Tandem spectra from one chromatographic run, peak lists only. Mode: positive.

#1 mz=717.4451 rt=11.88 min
strong (>30%): 717.446 715.599 621.479
medium (5-30%): 653.960 599.504 461.200 437.218 415.258 395.006 196.010

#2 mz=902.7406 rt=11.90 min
strong (>30%): 900.741 899.724 630.478 605.477 591.492 575.503 333.210 293.209
medium (5-30%): 577.519 576.511

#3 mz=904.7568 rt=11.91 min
strong (>30%): 902.725 901.695 631.503 605.471 592.505 591.491 577.522 367.256 333.200 293.207

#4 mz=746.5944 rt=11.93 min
strong (>30%): 746.597 744.526
medium (5-30%): 744.753 744.583 743.544 687.422 657.507 489.355 484.358 468.370

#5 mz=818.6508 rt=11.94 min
strong (>30%): 818.647
medium (5-30%): 759.595 758.590 706.528 671.520 482.273
weak (<5%): 816.661 760.600 708.540 594.405

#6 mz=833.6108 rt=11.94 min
strong (>30%): 833.614 831.595
medium (5-30%): 831.702 773.588 662.462 521.324 489.318 318.125 285.095 267.087

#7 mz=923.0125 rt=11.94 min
strong (>30%): 923.006 918.734 380.173 362.159
medium (5-30%): 920.770 920.718 919.750 865.673 603.552 363.159

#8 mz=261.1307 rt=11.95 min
strong (>30%): 261.130
medium (5-30%): 220.119 218.180 211.120

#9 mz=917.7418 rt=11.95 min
strong (>30%): 917.735
medium (5-30%): 915.729 914.750 914.692 913.739 913.705 661.506 574.404 552.507 367.256

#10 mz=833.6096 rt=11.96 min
strong (>30%): 833.610
medium (5-30%): 831.603 771.616 722.490 334.120 286.107 268.084 267.085 249.074 185.127

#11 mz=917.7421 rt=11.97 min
strong (>30%): 917.739
medium (5-30%): 915.724 914.727 661.498
weak (<5%): 913.730 746.613 597.201 592.495 367.244 228.128

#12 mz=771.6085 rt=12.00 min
strong (>30%): 771.610
medium (5-30%): 769.622 769.520 739.426 734.589 599.518 599.494 579.530 577.516 195.002

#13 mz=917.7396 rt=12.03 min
strong (>30%): 917.739
medium (5-30%): 915.716 661.501
weak (<5%): 914.703 913.751 662.508 590.494 577.525 468.377 367.245

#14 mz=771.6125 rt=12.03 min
strong (>30%): 771.608
medium (5-30%): 579.537 578.536 577.513 516.367 489.354 467.369 195.096 195.003
weak (<5%): 769.569

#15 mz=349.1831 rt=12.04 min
strong (>30%): 349.181
medium (5-30%): 301.174
weak (<5%): 304.297

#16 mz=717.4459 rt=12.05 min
strong (>30%): 717.442 621.480
medium (5-30%): 619.477 600.501 599.505 462.205 461.205 457.236 437.204 263.236

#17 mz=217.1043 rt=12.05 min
strong (>30%): 217.107
medium (5-30%): 215.152 191.128 188.114 175.104

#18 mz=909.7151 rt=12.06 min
strong (>30%): 909.716 907.698
medium (5-30%): 906.683 603.532 551.503 467.371 294.217 227.126
weak (<5%): 521.412 277.219

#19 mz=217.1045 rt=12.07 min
strong (>30%): 217.103
medium (5-30%): 202.108 200.141 174.125

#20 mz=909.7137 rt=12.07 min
strong (>30%): 909.714 907.698
medium (5-30%): 603.536 589.495 551.508 467.374 333.201
weak (<5%): 906.695 793.506 521.420

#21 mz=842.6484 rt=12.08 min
strong (>30%): 842.644
medium (5-30%): 840.645 840.496 784.487 730.510
weak (<5%): 783.569 776.554 740.431 696.539 309.861

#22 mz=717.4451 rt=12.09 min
strong (>30%): 717.441 599.507 577.516
medium (5-30%): 621.485 600.502 579.534 578.524 462.208 461.205 437.198

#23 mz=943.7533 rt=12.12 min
strong (>30%): 943.761 370.051
medium (5-30%): 941.743 879.493 695.461 599.501 597.487 575.499 352.042 207.995

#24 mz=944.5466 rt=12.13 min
strong (>30%): 879.501 370.051
medium (5-30%): 944.547 880.517 695.462 599.504 597.486 575.505 371.053 352.038

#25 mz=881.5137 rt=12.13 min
strong (>30%): 881.506 879.500 575.500 286.991 283.018
medium (5-30%): 600.519 599.495 577.509 576.503 305.002

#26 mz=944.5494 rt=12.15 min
strong (>30%): 370.051
medium (5-30%): 944.556 880.505 879.498 695.463 599.499 597.480 575.512 352.044 272.073

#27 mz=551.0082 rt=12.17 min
strong (>30%): 455.013 441.467 438.994 421.509 417.972 403.974 399.450 375.985 368.452 341.958

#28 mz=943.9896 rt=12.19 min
strong (>30%): 782.498 623.172 617.553 599.498 593.542 584.941 422.007 382.945 371.059 370.049

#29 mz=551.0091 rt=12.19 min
strong (>30%): 545.903 525.885 518.997 490.394 453.957 450.470 437.375 423.462 421.494 318.183

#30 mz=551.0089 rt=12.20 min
strong (>30%): 545.974 545.891 529.715 489.906 443.812 442.990 432.460 337.258 298.193 293.328

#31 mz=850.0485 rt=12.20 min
strong (>30%): 808.001
medium (5-30%): 808.993 675.990 576.509 575.505 175.143
weak (<5%): 655.495 585.609 579.150 559.237

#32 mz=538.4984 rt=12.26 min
strong (>30%): 447.202 433.942 416.245 395.478 393.196 374.776 342.876 258.820 232.928 214.918

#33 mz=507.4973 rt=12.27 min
strong (>30%): 505.338 451.489 441.791 424.977 389.070 386.472 385.886 214.917 204.892 164.026

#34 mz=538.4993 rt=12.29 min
strong (>30%): 520.801 480.479 451.489 443.712 425.155 409.285 395.273 384.822 318.825 214.918

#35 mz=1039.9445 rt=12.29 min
strong (>30%): 1039.937 1021.932 922.025
medium (5-30%): 1022.967 1021.999 995.941 977.971 977.923 915.959 214.915

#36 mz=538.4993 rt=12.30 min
strong (>30%): 499.501 476.505 451.481 421.741 368.966 321.952 305.003 302.824 248.914 200.845

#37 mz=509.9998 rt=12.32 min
strong (>30%): 480.828 451.996 442.479 438.873 433.472 404.483 402.312 340.797 332.847 234.929

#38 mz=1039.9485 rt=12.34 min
strong (>30%): 1039.938 1021.929 995.944 977.947 922.008
medium (5-30%): 1005.973 897.986 855.757 540.855 196.972

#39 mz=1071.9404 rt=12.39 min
strong (>30%): 1047.925 1029.919 1011.908 922.010
medium (5-30%): 1049.928 1031.913 1014.896 1013.911 1005.960 230.887

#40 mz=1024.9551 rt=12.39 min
strong (>30%): 1003.936 1001.940 983.960
medium (5-30%): 1011.923 1002.942 984.968 922.025 899.886 392.870 230.894

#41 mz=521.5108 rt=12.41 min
strong (>30%): 489.486 442.479 433.975 433.482 433.448 395.484 394.283 386.477 377.981 339.977

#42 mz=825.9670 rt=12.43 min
strong (>30%): 825.971
medium (5-30%): 822.063 743.823 719.987 692.830 691.604 685.697 673.241 669.599 608.016

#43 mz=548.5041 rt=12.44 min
strong (>30%): 545.962 509.939 508.271 469.749 451.706 446.696 441.468 427.768 427.477 420.812

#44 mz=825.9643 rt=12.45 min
strong (>30%): 825.962
medium (5-30%): 823.014 822.001 734.486 693.951 651.445 615.457 612.655 604.341 589.649

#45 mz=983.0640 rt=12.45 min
strong (>30%): 922.011
medium (5-30%): 946.004 924.007 923.010 921.861 715.689 583.619 462.439 457.112 233.034

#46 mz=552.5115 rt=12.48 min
strong (>30%): 527.990 500.878 498.486 495.845 422.005 390.903 380.419 370.446 338.396 328.965

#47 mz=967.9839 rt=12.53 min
strong (>30%): 922.008
medium (5-30%): 923.000 767.738 758.179 702.502 662.919 492.897 480.491 470.386 424.516

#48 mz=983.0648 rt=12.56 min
strong (>30%): 943.993 923.013 922.009
medium (5-30%): 922.143 877.296 714.418 620.859 613.057 520.019 454.357

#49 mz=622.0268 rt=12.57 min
strong (>30%): 622.023
medium (5-30%): 558.015 551.153 545.293 540.018 503.894 476.000 463.716 451.847 392.437

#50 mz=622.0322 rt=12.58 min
strong (>30%): 622.031
medium (5-30%): 559.012 443.927 408.873 394.896 355.841 329.968 317.026 309.956 248.039

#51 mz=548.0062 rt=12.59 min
strong (>30%): 519.014 511.028 468.986 442.484 433.941 420.996 400.304 354.397 222.937 194.962

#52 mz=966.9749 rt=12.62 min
strong (>30%): 923.007 922.016
medium (5-30%): 922.463 892.383 857.970 832.344 812.742 718.841 689.815 479.964

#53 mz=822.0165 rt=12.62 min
strong (>30%): 822.018 210.966
medium (5-30%): 705.984 616.834 572.678 557.780 544.952 531.255 522.877 419.937

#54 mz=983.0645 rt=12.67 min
strong (>30%): 922.005
medium (5-30%): 950.953 943.424 923.015 903.260 783.306 755.789 736.825 693.357 399.285

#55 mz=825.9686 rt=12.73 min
strong (>30%): 825.973
medium (5-30%): 823.033 822.017 676.935 568.240 482.825 464.710 433.019 224.995 209.067

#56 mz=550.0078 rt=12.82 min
strong (>30%): 512.480 511.790 444.858 424.470 417.380 384.457 377.017 353.881 350.927 277.058

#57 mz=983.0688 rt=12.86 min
strong (>30%): 944.001 922.006
medium (5-30%): 923.015 884.993 730.635 629.120 521.023 491.831 413.494 382.401

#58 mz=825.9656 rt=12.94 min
strong (>30%): 825.970
medium (5-30%): 822.014 650.604 601.819 559.885
weak (<5%): 771.817 752.516 463.219 453.261 310.943

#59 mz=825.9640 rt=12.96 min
strong (>30%): 825.971
medium (5-30%): 823.023 822.014 696.982 693.946 575.792 554.805 525.975 514.940 491.301

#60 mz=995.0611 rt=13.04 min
strong (>30%): 922.018
medium (5-30%): 923.002 921.196 779.671 679.668 627.655 487.965 426.800 409.664 406.878

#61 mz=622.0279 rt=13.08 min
strong (>30%): 622.032
medium (5-30%): 542.985 539.995 448.996 424.065 387.977 314.984 297.914 291.049 227.018

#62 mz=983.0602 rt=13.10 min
strong (>30%): 943.972 922.004
medium (5-30%): 923.022 900.566 897.896 706.600 666.591 610.768 588.046 470.295

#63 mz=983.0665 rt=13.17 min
strong (>30%): 923.015 922.007
medium (5-30%): 944.003 924.044 851.957 734.697 668.723 522.992 383.473 363.365

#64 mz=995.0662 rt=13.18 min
strong (>30%): 922.013
medium (5-30%): 923.000 922.612 839.482 747.205 717.712 663.119 489.483 478.008 414.269

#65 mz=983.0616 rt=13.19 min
strong (>30%): 923.010 922.003
medium (5-30%): 944.000 882.074 748.722 725.010 480.490 477.836 407.870 338.105

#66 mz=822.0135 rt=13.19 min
strong (>30%): 822.017
medium (5-30%): 770.652 694.006 598.297 584.897 532.017 503.342 500.698 432.939 427.842

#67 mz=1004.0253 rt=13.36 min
strong (>30%): 943.991
medium (5-30%): 945.000 922.005 817.855 745.820 596.943 540.231 442.807 419.997 380.309

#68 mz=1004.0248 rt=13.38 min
strong (>30%): 943.986
medium (5-30%): 944.997 922.997 922.017 763.667 697.264 592.153 511.495 462.690 402.756

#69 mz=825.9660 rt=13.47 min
strong (>30%): 825.965
medium (5-30%): 824.066 680.756 654.006 600.372 557.048 550.259 534.664 502.535 435.485

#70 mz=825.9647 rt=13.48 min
strong (>30%): 825.971
medium (5-30%): 822.031 748.746 698.643 647.958 608.801 567.791 545.923 524.891 437.768

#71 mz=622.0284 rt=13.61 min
strong (>30%): 622.024
medium (5-30%): 558.007 541.726 540.009 468.795 460.951 453.125 434.874 395.958 380.830

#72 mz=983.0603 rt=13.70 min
strong (>30%): 922.011
medium (5-30%): 943.986 923.022 686.359 684.050 658.195 582.920 510.009 356.092 239.126

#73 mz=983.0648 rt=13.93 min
strong (>30%): 943.980 922.014
medium (5-30%): 923.003 856.845 681.641 681.330 550.805 480.502 414.847 356.076

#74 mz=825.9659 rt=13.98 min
strong (>30%): 825.969
medium (5-30%): 823.995 823.024 822.022 690.001 623.021 606.745 581.857 576.118 285.841

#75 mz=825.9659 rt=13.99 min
strong (>30%): 825.973
medium (5-30%): 693.993 689.990 632.406 593.932 524.995 469.915 463.817 456.884 309.015

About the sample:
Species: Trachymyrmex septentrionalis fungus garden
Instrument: maXis
Method: C18 reversed phase, ESI, maXis Q-TOF
Material: fungus garden
Extract: dichloromethane/methanol
Dataset: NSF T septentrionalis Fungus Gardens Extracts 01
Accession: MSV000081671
